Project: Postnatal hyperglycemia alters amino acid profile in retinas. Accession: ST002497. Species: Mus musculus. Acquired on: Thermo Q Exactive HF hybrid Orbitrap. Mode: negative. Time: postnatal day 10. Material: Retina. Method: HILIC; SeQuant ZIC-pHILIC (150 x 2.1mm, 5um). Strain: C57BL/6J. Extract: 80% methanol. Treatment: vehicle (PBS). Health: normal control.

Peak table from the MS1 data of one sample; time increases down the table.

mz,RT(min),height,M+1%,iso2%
154.0611,7.17,2.4e4,-,-
200.0931,7.17,2.4e4,-,-
214.0726,7.17,2.3e4,-,-
125.0344,7.17,2.3e4,-,-
216.0883,7.17,2.3e4,-,-
298.9133,7.17,2.1e4,-,-
106.0594,7.17,2.1e4,-,-
310.9019,7.17,1.9e4,-,-
152.0454,7.17,1.8e4,-,-
174.0775,7.17,1.7e4,-,-
139.9744,7.17,1.5e4,-,-
174.0010,7.17,1.5e4,-,-
162.9590,7.19,1.1e5,-,-
154.9462,7.19,8.1e4,-,-
194.9389,7.19,6.6e4,-,-
220.0081,7.19,5.6e4,-,-
105.0445,7.19,5.0e4,-,-
94.9959,7.19,4.0e4,-,-
156.9539,7.19,2.5e4,-,-
294.9034,7.19,2.5e4,-,-
272.0184,7.19,2.2e4,-,-
198.9534,7.19,2.1e4,-,-
234.9317,7.19,2.1e4,-,-
146.0712,7.19,2.1e4,-,-
188.9384,7.21,1.1e5,-,-
134.9719,7.21,4.6e4,-,-
157.0509,7.21,4.5e4,-,-
304.0521,7.21,3.4e4,-,-
235.0388,7.21,3.1e4,-,-
144.0291,7.21,2.1e4,-,-
203.8336,7.21,1.8e4,-,-
122.9663,7.23,6.6e4,-,-
206.0460,7.23,2.8e4,-,-
204.9124,7.23,1.7e4,-,-
135.0664,7.23,1.7e4,-,-
329.0848,7.23,1.6e4,-,-
94.9630,7.25,2.5e4,-,-
132.8666,7.25,2.1e4,-,-
205.8316,7.25,2.0e4,-,-
122.0711,7.25,1.7e4,-,-
313.9306,7.28,6.2e4,16,-
215.0642,7.28,3.9e4,-,-
236.9526,7.28,3.9e4,20,-
184.9669,7.28,3.7e4,-,-
145.9695,7.28,1.5e4,-,-
89.0079,7.30,1.3e5,-,-
237.9498,7.30,2.4e4,-,-
94.9966,7.30,1.7e4,-,-
207.9443,7.32,4.3e4,-,-
130.0589,7.32,4.0e4,-,-
185.9622,7.32,2.1e4,-,-
251.0314,7.32,1.7e4,-,-
159.8856,7.32,1.6e4,-,-
91.0289,7.35,9.8e4,-,-
101.9797,7.35,6.3e4,-,-
147.9618,7.35,2.1e4,-,-
252.9298,7.35,2.0e4,-,-
236.9792,7.35,1.6e4,-,-
116.0341,7.37,9.3e4,-,-
131.0351,7.37,6.6e4,-,-
130.1127,7.37,4.2e4,-,-
157.0509,7.37,4.0e4,-,-
105.0446,7.37,3.7e4,-,-
146.9967,7.37,3.1e4,-,-
273.0759,7.37,2.7e4,-,-
186.9575,7.37,2.5e4,-,-
172.0619,7.37,2.5e4,-,-
165.0312,7.37,2.3e4,-,-
231.9429,7.39,5.7e4,-,-
339.9270,7.39,2.6e4,-,-
316.9209,7.39,1.9e4,-,-
251.9993,7.39,1.8e4,-,-
123.9876,7.41,1.1e5,-,-
236.0042,7.41,9.1e4,-,-
189.0031,7.41,8.2e4,-,-
209.9483,7.41,5.9e4,-,-
231.0980,7.41,5.2e4,-,-
124.9828,7.41,3.0e4,-,-
254.0150,7.41,2.9e4,-,-
374.0328,7.41,2.3e4,-,-
256.0670,7.41,2.0e4,-,-
187.0351,7.41,1.9e4,-,-
131.0832,7.41,1.5e4,-,-
253.0309,7.41,1.5e4,-,-
150.9199,7.44,6.6e4,-,-
136.1000,7.44,3.9e4,-,-
152.9181,7.44,3.3e4,-,-
328.0994,7.44,3.0e4,-,-
357.0890,7.44,2.7e4,19,-
350.0815,7.44,2.2e4,-,-
241.8984,7.44,1.6e4,-,-
131.0351,7.46,6.9e4,-,-
196.0719,7.48,4.9e4,-,-
93.0177,7.48,3.6e4,-,-
449.1160,7.48,2.1e4,-,-
352.0509,7.51,1.0e5,10,-
128.0601,7.51,5.2e4,-,-
191.0300,7.51,4.7e4,-,-
598.1501,7.51,3.5e4,25,-
411.1268,7.51,3.2e4,-,-
